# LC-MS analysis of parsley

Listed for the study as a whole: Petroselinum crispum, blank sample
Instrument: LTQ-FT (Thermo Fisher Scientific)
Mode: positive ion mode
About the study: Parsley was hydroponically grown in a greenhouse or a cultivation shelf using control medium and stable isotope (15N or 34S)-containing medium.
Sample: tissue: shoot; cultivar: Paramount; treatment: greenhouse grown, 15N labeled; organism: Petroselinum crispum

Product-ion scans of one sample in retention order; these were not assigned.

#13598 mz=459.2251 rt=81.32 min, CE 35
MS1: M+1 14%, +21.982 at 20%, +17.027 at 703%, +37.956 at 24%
169.1186:13 176.8121:29 197.1996:20 239.2229:12 247.1752:16 255.2468:31 265.1695:23 271.1953:19 275.2838:24 298.3631:12 301.1472:28 309.1933:30 311.0250:26 327.3264:38 369.0216:13 385.2091:30 399.2169:15 401.2578:16 403.3662:21 413.3329:16 441.3957:100 442.1353:15

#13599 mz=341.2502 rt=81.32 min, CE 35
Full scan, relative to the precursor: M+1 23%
135.1269:4 149.0693:3 247.1489:4 323.2599:100

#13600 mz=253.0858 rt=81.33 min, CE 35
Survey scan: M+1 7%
104.9265:4 123.0177:3 128.9978:13 141.1378:4 151.0433:100 155.0240:3 167.0883:4 193.1987:5 195.1012:4 197.1587:11 207.2078:11 217.0201:4 225.1827:19 235.1399:32 238.1248:16

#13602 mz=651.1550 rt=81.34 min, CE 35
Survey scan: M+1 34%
271.0869:100 433.1140:6 475.2510:4 519.1454:61 565.0327:6

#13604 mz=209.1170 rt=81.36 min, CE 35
168.0258:36 177.0374:7 181.0829:13 194.0347:100

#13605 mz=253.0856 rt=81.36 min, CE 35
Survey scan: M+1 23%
109.0099:4 123.0963:7 129.0433:11 150.9519:100 165.1300:3 169.0549:3 171.0854:3 179.0246:5 193.0328:7 194.9894:6 197.0437:7 207.1821:8 209.1207:5 211.1517:6 217.1002:4 223.9566:4 225.1231:29 235.1469:30 238.1137:17 239.0762:6

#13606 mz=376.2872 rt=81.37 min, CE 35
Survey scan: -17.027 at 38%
163.2068:9 165.0348:15 169.1345:8 193.0944:13 194.2511:6 202.0877:6 207.1627:6 231.0252:14 240.9308:7 267.1536:8 311.0227:16 313.2940:58 316.2397:22 331.2742:12 340.7254:38 345.0652:13 348.1756:19 349.2991:11 358.3143:100 359.0984:11 362.0670:8 366.8130:9

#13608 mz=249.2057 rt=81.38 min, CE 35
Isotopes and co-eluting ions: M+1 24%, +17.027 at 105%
100.9565:5 114.9222:30 116.9656:16 173.0388:100 174.9540:7 191.0199:3 203.1449:3 204.0561:4 217.1176:5 221.1949:4 231.0509:18

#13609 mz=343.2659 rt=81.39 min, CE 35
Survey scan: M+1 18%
307.3098:8 314.3412:8 325.0974:100

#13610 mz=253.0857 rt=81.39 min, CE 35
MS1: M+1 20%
128.9444:13 151.0839:100 165.1405:4 167.1144:5 193.9206:4 195.2040:4 197.1768:13 207.1880:7 209.0095:3 217.0777:7 224.2749:4 225.2474:14 235.2298:31 238.1369:15

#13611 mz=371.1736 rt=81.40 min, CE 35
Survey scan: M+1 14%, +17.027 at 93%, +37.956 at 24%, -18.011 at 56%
133.0464:10 160.9981:5 171.1610:6 177.0474:17 238.9160:7 247.2721:5 265.1029:5 280.2446:5 283.1359:18 297.0778:15 310.3644:16 311.1765:6 323.1116:6 324.6891:8 325.3211:18 326.9044:6 339.1697:9 343.4121:18 353.3910:100 354.3794:8 355.2044:23 361.9731:24

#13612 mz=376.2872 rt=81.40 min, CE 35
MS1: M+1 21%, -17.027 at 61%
112.9912:16 119.0059:16 127.1428:16 149.1976:17 169.0688:27 190.1788:14 192.0875:19 197.0064:13 206.1085:39 207.0776:21 208.2384:16 211.1681:14 222.1389:19 228.2249:21 258.0882:30 312.7462:45 331.2702:18 340.7871:68 346.1446:15 357.3715:47 358.2891:100 358.9037:79

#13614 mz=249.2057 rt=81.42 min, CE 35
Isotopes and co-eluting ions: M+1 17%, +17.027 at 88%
100.9559:6 114.9178:34 116.9914:14 132.8535:4 172.9892:100 175.0841:9 204.2134:4 217.0164:9 231.2077:20

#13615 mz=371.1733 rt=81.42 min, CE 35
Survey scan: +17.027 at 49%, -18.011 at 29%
132.8624:8 137.1460:4 176.8863:4 189.1012:5 239.0849:3 253.0196:4 254.9575:4 265.0717:9 283.3019:9 296.7874:10 310.2621:9 313.2053:5 318.0384:4 323.3090:4 325.0901:20 327.2299:6 339.1034:11 341.2821:3 343.1622:5 352.4346:48 353.2957:100 355.1371:12

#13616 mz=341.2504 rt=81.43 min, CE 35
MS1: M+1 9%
307.3273:6 314.3880:9 315.3055:3 325.1859:100

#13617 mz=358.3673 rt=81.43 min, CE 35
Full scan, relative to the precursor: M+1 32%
105.9848:4 312.2508:5 314.3799:4 340.3981:100

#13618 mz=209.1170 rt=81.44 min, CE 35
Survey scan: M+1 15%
168.0433:38 177.0175:8 181.1127:12 194.0457:100

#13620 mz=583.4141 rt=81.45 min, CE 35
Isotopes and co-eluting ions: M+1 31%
206.9384:4 209.1366:3 221.1532:15 237.1881:3 364.2941:5 375.3440:4 377.3404:4 385.0763:4 399.3954:7 425.4120:12 477.4880:5 491.3429:100 564.9795:4 565.5804:24

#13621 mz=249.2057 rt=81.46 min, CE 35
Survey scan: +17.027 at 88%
100.9901:5 115.0109:29 116.9739:12 172.9510:100 174.8677:9 204.0377:4 217.1286:13 231.0180:19

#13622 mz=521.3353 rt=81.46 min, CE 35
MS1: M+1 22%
185.0164:37 503.3088:100

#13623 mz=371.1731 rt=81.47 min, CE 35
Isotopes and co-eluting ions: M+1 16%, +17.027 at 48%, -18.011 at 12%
111.0378:4 118.0003:5 161.1592:9 177.0514:10 179.0858:7 189.0601:7 223.2767:7 227.1393:5 239.2895:7 268.9350:9 294.2956:5 297.8712:6 310.3393:10 324.8662:17 325.7368:5 329.1516:9 333.7219:10 335.3762:7 339.2286:6 343.2600:14 352.4020:33 353.3156:100

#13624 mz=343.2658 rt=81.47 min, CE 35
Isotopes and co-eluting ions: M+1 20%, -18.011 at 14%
307.2950:4 314.3701:8 325.1925:100

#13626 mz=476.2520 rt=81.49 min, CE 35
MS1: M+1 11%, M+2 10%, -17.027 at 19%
271.1181:16 272.1654:32 277.1836:20 351.1870:69 366.9041:5 368.8970:73 373.4569:3 387.3060:4 419.4015:4 430.8305:5 440.6635:12 457.7765:18 458.7642:100 459.4437:3

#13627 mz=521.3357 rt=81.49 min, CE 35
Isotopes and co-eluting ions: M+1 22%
185.0944:35 503.3563:100

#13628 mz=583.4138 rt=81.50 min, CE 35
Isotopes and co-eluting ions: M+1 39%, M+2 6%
175.2103:3 203.1625:4 207.1560:5 221.1514:18 235.1355:4 331.2776:3 359.2134:3 364.7598:3 375.2935:3 377.1910:4 385.4723:6 399.3450:7 425.4545:13 477.4470:7 491.3228:100 509.2936:3 547.5949:5 565.4603:29

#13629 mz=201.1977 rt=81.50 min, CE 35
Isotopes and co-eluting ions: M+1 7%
68.9895:3 71.0024:5 74.9540:7 88.9954:13 94.9203:10 101.0126:9 115.0674:3 130.9964:100 145.0551:26 159.0619:6 171.0791:10 183.0878:5

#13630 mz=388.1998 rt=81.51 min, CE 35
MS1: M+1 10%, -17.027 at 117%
111.1399:6 112.9600:7 132.8908:6 135.1305:6 135.9413:7 151.1819:11 205.1835:14 233.2730:11 239.1403:6 283.0826:10 293.3235:7 295.2265:19 296.7241:8 314.7981:8 321.1049:7 342.7212:24 346.2449:8 369.3559:23 370.2575:100 371.2491:75 374.0607:15 379.0054:23

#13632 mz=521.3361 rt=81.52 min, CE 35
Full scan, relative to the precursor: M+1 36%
184.9761:31 503.2755:100

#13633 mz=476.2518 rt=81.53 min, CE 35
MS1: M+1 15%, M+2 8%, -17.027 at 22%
179.0296:4 242.9744:5 269.2650:9 272.1148:77 277.1716:30 279.2481:6 280.2725:7 286.2470:7 288.2024:10 331.1705:5 335.3121:4 351.0681:72 368.9664:67 417.3628:7 419.4239:5 420.3922:11 430.6906:7 439.3671:5 440.1184:6 440.8517:5 458.1951:81 459.0235:100

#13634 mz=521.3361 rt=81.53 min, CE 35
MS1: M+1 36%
185.0406:28 186.0791:4 503.6912:11 504.4011:100
